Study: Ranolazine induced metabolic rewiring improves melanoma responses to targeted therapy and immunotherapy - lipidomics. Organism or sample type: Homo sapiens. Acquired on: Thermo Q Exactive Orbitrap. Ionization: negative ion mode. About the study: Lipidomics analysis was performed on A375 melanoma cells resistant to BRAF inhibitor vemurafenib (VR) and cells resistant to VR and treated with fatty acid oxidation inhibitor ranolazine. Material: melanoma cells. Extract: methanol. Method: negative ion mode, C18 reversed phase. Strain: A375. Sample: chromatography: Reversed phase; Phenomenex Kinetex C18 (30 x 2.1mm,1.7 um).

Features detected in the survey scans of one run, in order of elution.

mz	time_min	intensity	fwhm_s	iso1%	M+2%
141.0545	0.04	1.4e4	3	-	-
303.8548	0.04	5.1e3	2	-	-
175.0617	0.05	8.3e3	6	-	-
166.0614	0.05	7.5e3	8	-	-
283.1192	0.06	6.9e3	5	-	-
253.1084	0.06	5.3e3	3	-	-
237.9165	0.07	6.9e3	8	-	-
231.1350	0.07	5.7e3	7	-	-
156.9802	0.07	5.4e3	4	-	-
175.9617	0.08	8.8e3	8	-	-
223.1086	0.08	7.0e3	2	-	-
186.0772	0.08	5.5e3	5	-	-
197.9060	0.09	6.6e3	6	-	-
225.0251	0.09	6.3e3	4	-	-
327.1819	0.09	5.6e3	3	-	-
177.0662	0.11	6.8e3	5	-	-
387.2027	0.11	6.8e3	6	-	-
221.0669	0.11	6.1e3	4	-	-
237.9734	0.11	8.9e3	4	-	-
165.0549	0.11	6.6e3	7	-	-
299.1867	0.11	6.0e3	5	-	-
193.0865	0.12	7.9e3	4	-	-
148.9692	0.12	5.8e3	4	-	-
241.1194	0.12	5.6e3	2	-	-
218.9581	0.12	6.5e3	5	-	-
142.9239	0.12	6.3e3	5	-	-
283.1555	0.12	6.1e3	7	-	-
205.0979	0.12	5.7e3	4	-	-
237.9742	0.13	1.1e4	3	-	-
358.2238	0.13	5.9e3	4	-	-
177.0551	0.13	5.9e3	3	-	-
207.1024	0.13	5.7e3	3	-	-
142.0863	0.13	5.3e3	3	-	-
141.0546	0.14	1.5e4	5	-	-
238.1196	0.14	6.4e3	2	-	-
251.1291	0.14	6.3e3	6	-	-
251.2018	0.15	7.5e3	8	-	-
233.8674	0.15	7.2e3	3	-	-
143.0815	0.15	6.1e3	4	-	-
173.0713	0.15	5.3e3	2	-	-
226.1448	0.15	7.6e3	3	-	-
343.1765	0.15	5.2e3	3	-	-
269.1398	0.16	8.2e3	7	-	-
299.0064	0.16	7.6e3	6	-	-
192.9809	0.16	7.0e3	4	-	-
221.9577	0.16	6.6e3	2	-	-
164.0457	0.16	5.8e3	6	-	-
168.1135	0.17	7.6e3	8	-	-
202.1081	0.17	6.7e3	3	-	-
163.0756	0.17	6.1e3	2	-	-
141.0520	0.33	1.4e5	6	-	-
242.1761	0.37	8.0e4	6	-	-
338.9890	0.37	5.6e4	11	-	-
184.9850	0.37	5.2e4	13	-	-
206.9671	0.37	4.9e4	6	-	-
194.9460	0.37	4.5e4	11	-	-
336.8877	0.37	3.8e4	4	-	-
141.0628	0.37	3.7e4	3	-	-
259.0226	0.38	3.7e4	10	-	-
141.0244	0.39	5.3e4	4	-	-
350.9455	0.39	5.1e4	3	-	-
145.0971	0.39	4.4e4	8	-	-
160.9612	0.39	3.7e4	5	-	-
180.0659	0.39	2.7e4	5	-	-
406.9247	0.39	2.5e4	3	-	-
360.9711	0.39	2.3e4	8	-	-
316.9791	0.40	6.7e4	16	-	-
381.0094	0.40	3.9e4	11	-	-
156.8938	0.40	3.5e4	35	-	-
211.0009	0.40	2.4e4	9	-	-
214.9235	0.40	2.2e4	8	-	-
160.8918	0.41	3.4e4	31	-	-
463.0124	0.41	2.5e4	5	-	-
162.8925	0.42	4.8e4	39	-	-
187.8841	0.42	2.4e4	7	-	-
161.8931	0.42	2.1e4	34	-	-
140.9828	0.42	1.8e4	5	-	-
365.2674	0.43	1.3e4	8	-	-
255.2460	0.43	1.4e4	5	-	-
189.8812	0.43	1.3e4	8	-	-
203.0564	0.43	1.3e4	4	-	-
292.9348	0.43	1.2e4	6	-	-
316.1169	0.44	1.6e4	6	-	-
298.9429	0.45	2.1e4	5	-	-
374.9378	0.45	1.3e4	5	-	-
377.9146	0.45	1.2e4	3	-	-
211.0585	0.45	1.1e4	5	-	-
317.9767	0.45	7.5e4	15	-	-
141.0100	0.45	7.0e4	6	-	-
299.0063	0.45	5.4e4	15	-	-
160.9345	0.45	4.3e4	9	-	-
159.8929	0.45	3.3e4	37	-	-
128.0341	0.45	2.3e4	39	-	-
159.9382	0.45	2.1e4	12	-	-
158.9880	0.45	1.3e4	2	-	-
132.9223	0.45	1.1e4	3	-	-
255.2219	0.46	1.6e4	12	-	-
141.0341	0.46	2.4e4	4	-	-
333.2074	0.47	1.4e4	9	-	-
200.1368	0.47	8.4e3	2	-	-
182.9497	0.48	2.5e4	14	-	-
276.0209	0.48	1.2e4	7	-	-
351.2180	0.49	3.6e4	9	-	-
212.9271	0.49	3.4e4	10	-	-
300.0493	0.49	9.3e3	3	-	-
565.0479	0.49	9.2e3	2	-	-
211.9288	0.50	1.0e5	12	-	-
135.8937	0.50	8.0e4	2	-	-
210.9309	0.50	6.8e4	11	-	-
606.0749	0.50	5.9e4	11	22	-
192.9580	0.50	5.2e4	10	-	-
180.8588	0.50	4.4e4	3	-	-
137.8908	0.50	3.0e4	2	-	-
132.8992	0.50	2.9e4	2	-	-
177.8593	0.50	2.8e4	3	-	-
163.8394	0.50	2.6e4	3	-	-
178.8583	0.50	2.3e4	4	-	-
174.8602	0.50	2.3e4	3	-	-
194.9551	0.50	1.6e4	7	-	-
196.8540	0.50	1.6e4	3	-	-
179.8595	0.50	1.6e4	2	-	-
182.8560	0.50	1.5e4	2	-	-
150.8886	0.50	1.5e4	2	-	-
167.9385	0.50	1.1e4	4	-	-
270.8458	0.50	9.7e3	2	-	-
212.8390	0.50	8.7e3	2	-	-
213.9259	0.51	3.2e4	11	-	-
165.8364	0.51	2.8e4	3	-	-
189.8633	0.51	1.8e4	7	-	-
188.8653	0.51	1.5e4	8	-	-
354.7804	0.51	1.5e4	2	-	-
214.0483	0.51	1.4e4	6	-	-
662.1023	0.51	1.1e4	5	-	-
253.1443	0.53	8.9e3	9	-	-
189.0388	0.54	1.4e4	5	-	-
140.9828	0.54	1.1e4	2	-	-
268.9834	0.54	1.0e4	5	-	-
154.0977	0.54	6.0e3	2	-	-
168.0019	0.55	7.0e4	8	-	-
351.1815	0.55	1.2e4	12	-	-
251.1653	0.55	8.6e3	4	-	-
376.9168	0.55	8.4e3	4	-	-
325.0787	0.56	8.7e3	9	-	-
212.8491	0.56	7.5e3	5	-	-
342.2288	0.56	7.1e3	7	-	-
140.0343	0.56	5.8e3	5	-	-
180.9228	0.57	1.1e4	14	-	-
593.1227	0.57	7.1e3	4	-	-
191.0192	0.57	5.8e3	5	-	-
232.9754	0.57	8.5e3	4	-	-
174.0665	0.57	7.1e3	5	-	-
171.0767	0.57	7.0e3	3	-	-
228.1240	0.57	6.7e3	7	-	-
200.1368	0.58	9.6e3	9	-	-
163.0756	0.58	7.7e3	3	-	-
213.1242	0.58	6.9e3	4	-	-
174.9462	0.59	1.1e4	23	-	-
386.9431	0.59	5.8e3	2	-	-
250.1199	0.60	7.6e3	5	-	-
221.0817	0.60	7.0e3	5	-	-
210.8484	0.60	5.5e3	3	-	-
254.9590	0.61	8.8e3	9	-	-
289.1298	0.61	7.4e3	3	-	-
161.0712	0.61	6.7e3	4	-	-
152.0820	0.61	8.0e3	6	-	-
331.1402	0.61	6.6e3	5	-	-
174.0012	0.61	6.6e3	3	-	-
431.2288	0.61	5.7e3	3	-	-
175.0870	0.61	5.7e3	3	-	-
297.1346	0.61	5.3e3	3	-	-
183.0657	0.62	1.0e4	11	-	-
234.9633	0.62	6.5e3	4	-	-
202.1080	0.62	6.3e3	2	-	-
327.1815	0.63	8.0e3	4	-	-
235.9636	0.63	6.1e3	2	-	-
492.1965	0.64	1.3e4	11	-	-
255.2470	0.65	1.5e4	9	-	-
221.9577	0.65	1.0e4	6	-	-
169.0499	0.65	7.7e3	9	-	-
130.0579	0.65	6.2e3	5	-	-
376.9175	0.65	9.4e3	2	-	-
195.9052	0.65	8.3e3	5	-	-
241.2235	0.65	7.6e3	5	-	-
229.0253	0.66	2.5e4	125	-	-
354.0619	0.66	1.9e4	38	-	-
295.9115	0.66	1.4e4	18	-	-
127.0501	0.66	1.2e4	35	-	-
236.9482	0.66	1.2e4	21	-	-
311.2955	0.66	1.1e4	11	-	-
331.1762	0.66	1.1e4	9	-	-
197.0815	0.66	1.0e4	9	-	-
211.1448	0.66	9.8e3	17	-	-
228.1602	0.66	9.1e3	6	-	-
318.8513	0.66	8.7e3	2	-	-
200.9031	0.66	8.2e3	9	-	-
161.0447	0.66	8.2e3	10	-	-
168.0770	0.66	7.6e3	7	-	-
286.1664	0.66	7.1e3	6	-	-
225.0249	0.66	6.5e3	3	-	-
416.9190	0.67	2.1e4	5	-	-
255.1352	0.67	1.5e4	18	-	-
237.9712	0.67	1.4e4	2	-	-
301.1295	0.67	1.3e4	7	-	-
133.0395	0.67	1.3e4	23	-	-
171.1130	0.67	1.1e4	15	-	-
310.1744	0.67	1.1e4	6	-	-
152.0818	0.67	1.1e4	5	-	-
193.0864	0.67	9.2e3	9	-	-
403.1968	0.67	8.7e3	3	-	-
297.2799	0.67	7.7e3	8	-	-
243.1965	0.67	7.2e3	9	-	-
270.1646	0.67	6.8e3	8	-	-
158.0813	0.67	1.5e4	49	-	-
276.9410	0.67	1.5e4	17	-	-
373.1863	0.67	1.3e4	6	-	-
147.0553	0.67	1.2e4	38	-	-
358.8696	0.67	1.1e4	10	-	-
167.1069	0.67	1.0e4	10	-	-
424.8986	0.67	1.0e4	7	-	-
139.0390	0.67	9.9e3	15	-	-
220.9598	0.67	9.5e3	6	-	-
257.1506	0.67	9.4e3	11	-	-
235.1196	0.67	9.1e3	5	-	-
157.1257	0.67	8.4e3	3	-	-
216.9973	0.67	7.1e3	5	-	-
143.1066	0.68	1.1e5	26	-	-
202.0257	0.68	3.4e4	95	-	-
417.2433	0.68	3.0e4	2	-	-
155.0816	0.68	2.3e4	34	-	-
336.8879	0.68	1.7e4	12	-	-
198.1130	0.68	1.2e4	29	-	-
146.0812	0.68	1.1e4	12	-	-
289.1663	0.68	7.4e3	7	-	-
417.0593	0.68	2.7e4	4	62	-
441.1668	0.68	1.6e4	12	-	-
535.0984	0.68	1.2e4	4	-	-
255.0872	0.68	1.0e4	5	-	-
204.9400	0.68	8.9e3	2	-	-
221.0667	0.68	8.8e3	8	-	-
210.8482	0.68	7.4e3	4	-	-
212.9100	0.69	3.6e4	30	-	-
218.9581	0.69	8.1e3	9	-	-
491.1932	0.70	4.6e4	10	-	-
248.1405	0.70	1.5e4	25	-	-
193.0977	0.70	1.3e4	37	-	-
180.0772	0.70	1.1e4	12	-	-
131.0351	0.70	1.0e4	3	-	-
223.1449	0.70	1.0e4	14	-	-
229.1805	0.70	9.1e3	4	-	-
371.1704	0.70	8.0e3	6	-	-
221.0816	0.71	8.1e3	5	-	-
253.1448	0.72	9.6e3	2	-	-
203.9042	0.72	8.6e3	13	-	-
240.9683	0.72	2.1e4	74	-	-
237.1495	0.72	1.1e4	18	-	-
197.1290	0.73	1.4e4	13	-	-
168.9198	0.73	1.1e4	22	-	-
285.1712	0.73	9.8e3	11	-	-
180.8552	0.73	9.2e3	4	-	-
242.1843	0.73	7.5e3	5	-	-
163.0868	0.74	2.8e4	41	-	-
347.0404	0.74	1.2e4	25	-	-
195.0769	0.74	1.1e4	4	-	-
218.9987	0.74	9.4e3	11	-	-
200.1367	0.74	9.2e3	4	-	-
148.0758	0.74	9.0e3	13	-	-
235.9781	0.74	8.5e4	27	-	-
213.9079	0.74	4.9e4	34	-	-
417.1014	0.74	2.1e4	7	-	-
225.1241	0.74	1.5e4	16	-	-
136.0504	0.74	1.3e4	14	-	-
198.9049	0.74	1.3e4	23	-	-
180.0658	0.74	1.1e4	7	-	-
203.0226	0.75	4.6e4	98	-	-
204.9035	0.75	2.4e4	18	-	-
151.0391	0.75	1.7e4	113	-	-
175.9616	0.75	1.4e4	49	-	-
259.0821	0.75	7.7e3	5	-	-
318.8774	0.75	7.5e3	6	-	-
125.0708	0.76	3.2e4	36	-	-
130.0399	0.76	2.7e4	31	-	-
145.0495	0.76	2.5e4	17	-	-
416.9238	0.76	2.2e4	6	-	-
269.1510	0.76	2.0e4	42	-	-
183.0768	0.76	1.8e4	15	-	-
172.0971	0.76	1.7e4	40	-	-
168.1022	0.76	1.5e4	93	-	-
202.0981	0.76	1.4e4	22	-	-
161.0711	0.76	1.1e4	4	-	-
399.9811	0.76	1.1e4	7	-	-
152.0343	0.76	1.0e4	8	-	-
309.1708	0.76	5.2e4	12	-	-
127.0865	0.76	3.4e4	41	-	-
405.1464	0.76	3.1e4	13	-	-
456.1160	0.76	2.7e4	13	-	-
176.8582	0.76	1.7e4	20	-	-
160.9729	0.76	1.4e4	10	-	-
401.1453	0.76	1.3e4	9	-	-
299.0266	0.76	1.1e4	20	-	-
369.9251	0.76	1.0e4	2	-	-
136.0393	0.76	1.0e4	57	-	-
221.0666	0.76	9.8e3	3	-	-
254.9589	0.76	8.1e3	5	-	-
149.0710	0.77	4.6e4	44	-	-
439.1362	0.77	3.0e4	7	-	-
144.0656	0.77	2.3e4	49	-	-
482.0607	0.77	2.1e4	7	-	-
148.0505	0.77	2.1e4	27	-	-
188.0823	0.77	2.0e4	9	-	-
377.9142	0.77	2.0e4	7	-	-
134.0348	0.77	1.7e4	20	-	-
152.0707	0.77	1.6e4	34	-	-
203.0929	0.77	1.5e4	20	-	-
142.0498	0.77	1.5e4	38	-	-
613.3747	0.77	1.4e4	7	-	-
231.1243	0.77	1.4e4	15	-	-
210.1243	0.77	1.4e4	13	-	-
165.1024	0.77	1.3e4	12	-	-
137.0233	0.77	1.2e4	84	-	-
185.0924	0.77	1.1e4	3	-	-
220.9598	0.77	1.1e4	5	-	-
505.9873	0.77	9.8e3	4	-	-
140.0818	0.77	9.6e3	5	-	-
287.9943	0.77	8.8e3	21	-	-
206.8501	0.77	7.6e3	6	-	-
178.0978	0.77	6.9e4	25	-	-
137.0709	0.77	5.5e4	41	-	-
143.0451	0.77	5.4e4	24	-	-
153.1023	0.77	5.2e4	42	-	-
534.0939	0.77	5.1e4	12	29	-
181.0975	0.77	3.4e4	18	-	-
183.1132	0.77	3.2e4	27	-	-
167.0817	0.77	3.0e4	43	-	-
151.0866	0.77	2.8e4	43	-	-
211.1084	0.77	2.8e4	45	-	-
197.0926	0.77	2.8e4	15	-	-
151.0503	0.77	2.5e4	36	-	-
153.0659	0.77	2.3e4	31	-	-
209.1290	0.77	2.2e4	21	-	-
156.9800	0.77	2.2e4	18	-	-
150.8885	0.77	2.2e4	11	-	-
179.0818	0.77	2.1e4	16	-	-
165.0660	0.77	2.1e4	27	-	-
176.9595	0.77	2.0e4	43	-	-
166.0976	0.77	2.0e4	15	-	-
455.0653	0.77	1.9e4	9	-	-
141.0658	0.77	1.9e4	33	-	-
221.1290	0.77	1.8e4	2	-	-
207.1134	0.77	1.8e4	13	-	-
231.0872	0.77	1.8e4	14	-	-
126.0548	0.77	1.8e4	39	-	-
216.1237	0.77	1.7e4	21	-	-
236.1403	0.77	1.7e4	24	-	-
174.9332	0.77	1.6e4	20	-	-
182.0816	0.77	1.6e4	46	-	-
194.0929	0.77	1.6e4	14	-	-
474.0731	0.77	1.5e4	14	-	-
208.1087	0.77	1.4e4	27	-	-
202.9027	0.77	1.4e4	20	-	-
182.0928	0.77	1.4e4	22	-	-
180.0771	0.77	1.4e4	13	-	-
177.1025	0.77	1.3e4	7	-	-
220.1088	0.77	1.3e4	20	-	-
283.1665	0.77	1.2e4	49	-	-
186.1129	0.77	1.2e4	16	-	-
234.1246	0.77	1.2e4	26	-	-
294.9136	0.77	1.2e4	7	-	-
289.1294	0.77	1.2e4	13	-	-
191.0931	0.77	1.2e4	17	-	-
174.0664	0.77	1.2e4	13	-	-
157.0609	0.77	1.1e4	7	-	-
154.0976	0.77	1.0e4	23	-	-
131.0350	0.77	9.1e3	6	-	-
420.1299	0.78	1.2e5	12	-	-
236.9769	0.78	1.0e5	95	-	-
483.0567	0.78	8.2e4	10	35	-
400.1414	0.78	4.0e4	10	-	-
190.0979	0.78	3.0e4	24	-	-
390.1317	0.78	2.6e4	10	-	-
417.3937	0.78	2.6e4	9	-	-
181.9465	0.78	2.5e4	30	-	-
195.9051	0.78	2.3e4	2	-	-
138.0550	0.78	2.1e4	45	-	-
137.8907	0.78	2.1e4	26	-	-
162.0663	0.78	2.0e4	9	-	-
139.0866	0.78	1.9e4	36	-	-
157.0972	0.78	1.8e4	38	-	-
168.0657	0.78	1.7e4	28	-	-
250.1197	0.78	1.5e4	2	-	-
135.0552	0.78	1.5e4	26	-	-
170.0814	0.78	1.4e4	20	-	-
144.0737	0.78	1.3e4	94	-	-
238.9749	0.78	1.2e4	22	-	-
127.0389	0.78	1.1e4	69	-	-
178.8835	0.78	1.0e4	17	-	-
157.1257	0.78	1.0e4	4	-	-
127.0752	0.78	1.0e4	22	-	-
194.9052	0.79	8.0e4	30	-	-
251.0924	0.79	7.7e4	14	14	-
159.9746	0.79	5.3e4	17	-	-
